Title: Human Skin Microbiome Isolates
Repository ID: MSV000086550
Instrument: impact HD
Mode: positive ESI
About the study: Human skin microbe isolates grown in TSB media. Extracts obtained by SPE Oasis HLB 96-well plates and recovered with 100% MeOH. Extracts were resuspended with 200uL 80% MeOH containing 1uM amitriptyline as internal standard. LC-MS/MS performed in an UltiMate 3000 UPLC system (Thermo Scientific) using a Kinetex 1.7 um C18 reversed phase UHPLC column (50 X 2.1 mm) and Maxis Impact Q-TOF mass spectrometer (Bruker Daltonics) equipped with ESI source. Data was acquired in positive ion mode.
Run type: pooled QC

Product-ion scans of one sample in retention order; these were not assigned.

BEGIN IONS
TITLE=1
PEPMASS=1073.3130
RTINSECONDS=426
223.0471 18
299.0505 34
355.0604 100
356.0634 33
357.0598 19
359.0193 37
371.0936 56
372.0923 17
429.0830 34
445.1143 19
END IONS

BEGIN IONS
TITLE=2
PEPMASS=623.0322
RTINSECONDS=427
331.9450 14
393.9641 25
413.9711 15
415.9655 15
455.9836 20
475.9902 24
477.9852 39
540.0043 100
558.0155 32
623.0316 90
END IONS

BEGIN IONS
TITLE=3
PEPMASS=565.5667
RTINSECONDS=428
281.2834 19
282.2665 100
283.2718 27
284.2801 12
299.2918 22
300.2986 9
309.3145 25
310.3003 83
311.3024 20
327.3276 19
END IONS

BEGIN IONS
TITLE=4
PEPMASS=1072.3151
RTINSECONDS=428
299.0505 31
355.0612 100
356.0623 29
357.0610 20
359.0197 34
371.0942 43
372.0928 16
429.0823 36
430.0833 15
445.1154 16
END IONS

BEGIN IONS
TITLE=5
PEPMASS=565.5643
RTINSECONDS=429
281.2831 22
282.2667 99
283.2694 20
284.2770 8
299.2954 28
309.3156 15
310.2997 100
311.3009 27
327.3291 26
328.3285 7
END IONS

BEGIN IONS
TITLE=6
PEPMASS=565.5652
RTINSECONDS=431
281.2832 18
282.2666 100
283.2684 23
299.2958 35
300.2954 7
309.3158 17
310.2992 93
311.3027 20
312.3097 5
327.3278 23
END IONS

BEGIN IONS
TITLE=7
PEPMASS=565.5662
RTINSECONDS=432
281.2821 19
282.2662 84
283.2690 21
299.2941 20
300.2953 4
309.3156 15
310.3004 100
311.3030 25
312.3074 5
327.3274 19
END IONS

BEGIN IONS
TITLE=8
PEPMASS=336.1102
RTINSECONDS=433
95.0538 5
111.0885 6
308.0796 11
336.1111 100
END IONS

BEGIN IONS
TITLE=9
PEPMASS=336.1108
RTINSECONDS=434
69.0340 5
81.0343 5
93.0372 6
111.0884 5
256.2498 9
266.2810 5
336.1104 100
END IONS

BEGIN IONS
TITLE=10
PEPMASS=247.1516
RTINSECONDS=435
107.0293 7
120.0521 8
124.0598 100
125.0624 6
148.0632 27
154.0496 6
165.0902 13
END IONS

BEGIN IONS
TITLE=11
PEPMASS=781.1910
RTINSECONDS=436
299.0494 16
300.0515 8
355.0602 19
356.0611 16
357.0599 18
358.0612 7
359.0193 8
361.0172 8
431.0837 8
781.1907 100
END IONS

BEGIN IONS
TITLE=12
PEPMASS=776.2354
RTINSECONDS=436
223.0466 36
281.0385 13
284.9977 30
299.0505 49
355.0613 100
356.0627 46
357.0581 24
359.0205 43
371.0940 27
429.0839 23
END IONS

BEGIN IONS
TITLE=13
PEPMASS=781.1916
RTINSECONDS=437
284.9984 9
299.0499 14
300.0509 10
301.0449 9
355.0604 21
356.0628 16
357.0594 24
361.0179 8
373.0919 8
781.1898 100
END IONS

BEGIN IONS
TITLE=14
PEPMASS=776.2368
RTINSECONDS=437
223.0474 31
284.9972 20
299.0498 49
355.0614 100
356.0616 31
357.0595 24
359.0186 45
360.0219 17
371.0918 30
429.0836 18
END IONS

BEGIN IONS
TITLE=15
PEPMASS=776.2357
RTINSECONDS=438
223.0461 40
284.9980 32
299.0511 48
300.0486 15
355.0610 100
356.0630 28
357.0598 24
359.0203 34
371.0933 24
429.0842 19
END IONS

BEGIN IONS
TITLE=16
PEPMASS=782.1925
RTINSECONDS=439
225.0437 5
284.9994 8
301.0466 7
355.0610 10
356.0621 9
357.0614 15
358.0585 8
359.0211 5
361.0152 9
782.1924 100
END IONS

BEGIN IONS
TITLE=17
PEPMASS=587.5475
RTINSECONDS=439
80.9140 3
90.9423 2
184.8655 3
363.0395 2
475.9846 3
558.0126 11
559.0274 3
585.4633 2
586.0437 4
587.5477 100
END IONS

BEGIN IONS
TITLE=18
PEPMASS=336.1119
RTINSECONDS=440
107.0574 5
163.1312 5
256.2523 5
308.0757 12
336.1113 100
END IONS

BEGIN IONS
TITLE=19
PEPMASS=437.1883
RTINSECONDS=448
267.0946 10
295.1352 5
437.1896 100
END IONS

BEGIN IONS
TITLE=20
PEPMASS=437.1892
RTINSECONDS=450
267.1035 10
435.2196 5
437.1877 100
END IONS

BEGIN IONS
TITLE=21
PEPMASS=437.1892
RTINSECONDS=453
209.0569 6
267.0971 12
435.2156 7
437.1879 100
END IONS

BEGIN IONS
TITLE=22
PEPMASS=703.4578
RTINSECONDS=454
194.9808 7
223.0478 8
284.8022 6
284.9962 7
299.0499 5
355.0660 11
371.0917 4
602.5236 6
700.4113 5
703.4578 100
END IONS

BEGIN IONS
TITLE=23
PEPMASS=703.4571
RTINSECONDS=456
80.9133 5
194.9844 7
359.0173 4
360.0254 4
381.1796 4
580.5306 6
700.4246 8
701.3917 6
703.4531 100
END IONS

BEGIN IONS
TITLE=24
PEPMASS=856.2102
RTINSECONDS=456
284.9962 11
301.0463 15
355.0624 18
356.0619 16
357.0592 27
358.0594 14
359.0216 14
360.0200 11
373.0866 11
856.2095 100
END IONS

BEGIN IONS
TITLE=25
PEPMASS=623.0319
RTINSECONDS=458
331.9443 13
393.9637 26
413.9711 16
415.9662 13
455.9830 22
475.9903 23
477.9853 38
540.0039 100
558.0165 31
623.0322 90
END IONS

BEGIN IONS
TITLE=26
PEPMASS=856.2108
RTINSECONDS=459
223.0507 11
299.0513 14
301.0493 13
355.0594 30
356.0616 26
357.0612 30
358.0549 17
359.0212 14
371.0931 12
856.2129 100
END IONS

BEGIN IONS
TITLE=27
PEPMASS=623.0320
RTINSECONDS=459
331.9448 12
393.9636 25
413.9715 15
415.9654 16
455.9832 24
475.9890 23
477.9858 34
540.0042 100
558.0156 29
623.0314 85
END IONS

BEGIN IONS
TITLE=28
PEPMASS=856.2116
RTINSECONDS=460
223.0452 8
285.0013 10
299.0476 8
300.0499 10
355.0605 31
356.0622 22
357.0605 24
361.0154 9
373.0891 10
856.2126 100
END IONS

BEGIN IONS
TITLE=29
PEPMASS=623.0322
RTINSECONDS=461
331.9440 13
393.9644 24
413.9712 18
415.9652 14
455.9820 22
475.9893 23
477.9858 37
540.0038 100
558.0160 35
623.0314 84
END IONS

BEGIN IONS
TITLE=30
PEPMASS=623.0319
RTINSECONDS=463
331.9433 14
393.9624 21
413.9697 16
415.9674 15
455.9816 20
475.9904 24
477.9846 40
540.0037 100
558.0157 30
623.0317 93
END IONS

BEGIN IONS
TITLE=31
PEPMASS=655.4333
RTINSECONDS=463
184.8675 4
244.1179 5
445.2698 22
446.2721 8
460.2923 85
461.2945 26
462.2977 7
653.2819 4
653.3914 4
655.4370 100
END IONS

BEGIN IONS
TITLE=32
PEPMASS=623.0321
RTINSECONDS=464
331.9432 12
393.9637 27
413.9715 17
415.9658 15
455.9821 21
475.9893 25
477.9858 38
540.0038 100
558.0150 27
623.0319 85
END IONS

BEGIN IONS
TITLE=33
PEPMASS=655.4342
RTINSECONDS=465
443.2885 3
445.2661 38
446.2680 11
460.2907 94
461.2926 40
462.2919 3
478.3011 3
655.4337 100
END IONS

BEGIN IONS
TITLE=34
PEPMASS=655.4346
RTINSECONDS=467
255.1206 6
283.2494 4
311.2876 4
417.2308 5
445.2680 34
446.2687 12
460.2900 90
461.2948 31
462.2914 4
655.4359 100
END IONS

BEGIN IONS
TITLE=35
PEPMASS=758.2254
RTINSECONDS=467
149.0216 26
225.0263 29
239.0790 39
281.0382 44
299.0505 100
300.0496 25
355.0604 28
359.0177 44
360.0186 20
415.0299 37
END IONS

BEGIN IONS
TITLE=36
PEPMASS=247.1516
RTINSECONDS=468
107.0313 7
120.0523 6
124.0597 100
125.0594 4
148.0625 29
154.0499 4
165.0909 13
END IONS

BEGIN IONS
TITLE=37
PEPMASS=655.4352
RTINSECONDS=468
255.1165 4
443.2869 3
445.2656 28
446.2710 8
460.2919 100
461.2940 35
462.2968 8
478.3014 5
479.3113 4
655.4349 90
END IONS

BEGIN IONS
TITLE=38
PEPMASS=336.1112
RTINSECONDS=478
109.0718 5
256.2506 6
308.0795 11
336.1103 100
END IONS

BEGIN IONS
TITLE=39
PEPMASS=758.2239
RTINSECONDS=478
149.0198 33
167.0326 33
239.0793 46
281.0383 36
299.0513 100
300.0496 34
355.0615 38
359.0204 61
415.0295 35
429.0819 31
END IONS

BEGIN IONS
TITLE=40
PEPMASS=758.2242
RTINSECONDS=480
149.0229 21
167.0345 20
225.0250 26
239.0817 36
281.0359 33
299.0495 100
300.0483 28
355.0606 32
359.0199 62
415.0284 38
END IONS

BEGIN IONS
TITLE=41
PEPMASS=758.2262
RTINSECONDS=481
167.0330 26
225.0265 27
239.0775 45
281.0379 37
299.0509 100
300.0538 28
355.0597 28
359.0190 49
360.0180 27
415.0331 42
END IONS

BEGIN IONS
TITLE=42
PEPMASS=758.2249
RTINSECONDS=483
149.0198 30
167.0326 23
225.0270 31
239.0784 34
281.0383 31
299.0500 100
300.0502 26
355.0652 35
359.0204 60
415.0324 32
END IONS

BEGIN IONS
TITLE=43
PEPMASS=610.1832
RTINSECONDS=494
149.0199 20
167.0336 19
221.0645 12
239.0815 36
281.0347 12
284.9981 26
299.0492 33
355.0603 100
356.0606 23
357.0591 27
END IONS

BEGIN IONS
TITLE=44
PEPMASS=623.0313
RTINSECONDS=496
331.9425 12
393.9644 19
413.9742 16
415.9669 19
455.9827 16
475.9875 24
477.9857 38
540.0060 100
558.0154 36
623.0319 84
END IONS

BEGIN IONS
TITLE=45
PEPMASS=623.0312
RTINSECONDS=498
331.9438 10
393.9645 19
413.9701 14
415.9660 13
455.9820 19
475.9890 21
477.9861 29
540.0037 100
558.0162 28
623.0319 82
END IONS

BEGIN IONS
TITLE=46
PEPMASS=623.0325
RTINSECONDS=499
331.9439 15
393.9647 25
413.9716 11
415.9663 18
455.9826 23
475.9901 23
477.9855 39
540.0039 100
558.0142 33
623.0319 80
END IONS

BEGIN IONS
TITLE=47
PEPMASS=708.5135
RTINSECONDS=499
439.1984 10
495.2625 83
496.2642 19
551.3270 100
552.3312 36
607.3892 85
608.3947 38
609.3973 13
663.4553 51
664.4562 30
END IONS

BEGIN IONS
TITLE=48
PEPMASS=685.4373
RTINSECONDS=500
685.4373 100
END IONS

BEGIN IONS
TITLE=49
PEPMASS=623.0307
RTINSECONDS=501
331.9439 15
393.9635 22
413.9698 12
455.9823 18
475.9886 24
477.9847 29
540.0046 100
541.0063 13
558.0151 34
623.0308 90
END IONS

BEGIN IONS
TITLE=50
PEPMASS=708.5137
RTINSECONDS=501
439.1965 16
495.2650 100
496.2680 31
497.2650 14
551.3258 95
552.3322 42
607.3915 91
608.3926 42
663.4564 61
664.4586 34
END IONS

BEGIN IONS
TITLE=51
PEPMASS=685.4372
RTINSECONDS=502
685.4370 100
END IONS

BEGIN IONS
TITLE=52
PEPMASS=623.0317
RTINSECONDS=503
393.9651 38
413.9703 15
415.9643 17
455.9860 15
475.9886 23
477.9859 38
540.0032 100
541.0064 11
558.0132 30
623.0321 95
END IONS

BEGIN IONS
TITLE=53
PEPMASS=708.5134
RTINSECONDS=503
439.1989 17
495.2614 98
496.2659 35
551.3271 100
552.3322 30
607.3922 99
608.3951 41
663.4554 60
664.4560 33
665.4623 11
END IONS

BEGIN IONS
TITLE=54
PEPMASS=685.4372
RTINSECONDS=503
685.4372 100
END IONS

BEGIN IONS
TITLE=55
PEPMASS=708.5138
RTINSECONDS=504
439.1995 14
495.2626 89
496.2675 24
551.3276 77
552.3284 40
607.3902 100
608.3945 39
609.3955 11
663.4557 65
664.4574 28
END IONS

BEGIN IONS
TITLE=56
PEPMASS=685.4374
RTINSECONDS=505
685.4373 100
END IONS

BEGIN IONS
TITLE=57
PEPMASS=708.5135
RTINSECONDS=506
439.1965 15
495.2618 86
496.2661 25
551.3268 100
552.3301 43
607.3902 74
608.3967 44
609.3918 11
663.4544 56
664.4571 28
END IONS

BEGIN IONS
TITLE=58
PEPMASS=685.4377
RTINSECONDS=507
685.4374 100
END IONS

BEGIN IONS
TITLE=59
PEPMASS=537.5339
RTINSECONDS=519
90.9436 5
158.9417 7
254.2330 3
256.2509 4
281.2821 9
282.2664 100
283.2704 19
284.2779 6
299.2943 16
300.2952 5
END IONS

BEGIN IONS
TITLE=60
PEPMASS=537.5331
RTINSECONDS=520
158.9412 5
256.2489 4
281.2826 19
282.2668 100
283.2692 20
284.2757 3
299.2938 25
300.2973 5
END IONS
